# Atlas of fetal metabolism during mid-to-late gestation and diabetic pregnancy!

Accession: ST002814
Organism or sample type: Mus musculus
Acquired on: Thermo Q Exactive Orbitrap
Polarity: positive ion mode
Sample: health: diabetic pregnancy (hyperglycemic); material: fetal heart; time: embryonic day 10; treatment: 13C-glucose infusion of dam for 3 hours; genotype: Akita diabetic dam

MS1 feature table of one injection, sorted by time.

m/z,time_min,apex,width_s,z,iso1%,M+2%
314.126,8.36,2.7e4,16,-,-,-
262.038,8.36,2.5e4,13,-,-,-
145.049,8.36,2.0e4,19,-,-,-
238.179,8.36,1.4e4,537,-,-,-
110.035,8.36,1.3e4,16,-,-,-
205.082,8.41,2.4e5,16,1,10,-
310.112,8.41,1.7e5,22,-,-,-
316.132,8.41,1.1e5,16,1,25,24
182.045,8.41,9.2e4,26,-,-,-
311.116,8.41,8.8e4,19,-,-,-
312.119,8.41,8.7e4,19,-,-,-
212.013,8.41,8.0e4,32,-,-,-
431.072,8.41,7.7e4,16,-,-,-
156.025,8.41,4.9e4,70,-,-,-
241.031,8.41,3.8e4,19,-,-,-
156.102,8.41,3.1e4,68,-,-,-
315.129,8.41,2.6e4,16,-,-,-
226.092,8.41,2.4e4,13,-,-,-
156.050,8.41,2.3e4,36,-,-,-
417.090,8.41,2.3e4,13,-,-,-
243.137,8.41,2.2e4,29,-,-,-
250.092,8.41,2.1e4,26,-,-,-
292.102,8.41,2.1e4,16,-,-,-
210.061,8.41,1.5e4,16,-,-,-
356.086,8.41,1.5e4,19,-,-,-
199.071,8.41,1.5e4,13,-,-,-
215.163,8.41,1.4e4,578,-,-,-
188.055,8.41,1.3e4,19,-,-,-
187.096,8.41,1.2e4,152,-,-,-
172.071,8.46,3.4e5,23,1,7,-
231.097,8.46,3.2e5,23,1,15,-
212.060,8.46,1.7e5,49,-,-,-
343.122,8.46,5.6e4,23,-,-,-
383.158,8.46,4.3e4,19,-,-,-
256.094,8.46,4.0e4,32,-,-,-
445.112,8.46,2.4e4,16,-,-,-
325.112,8.46,2.3e4,20,-,-,-
442.184,8.46,2.3e4,16,-,-,-
339.069,8.46,2.1e4,13,-,-,-
347.024,8.46,1.9e4,16,-,-,-
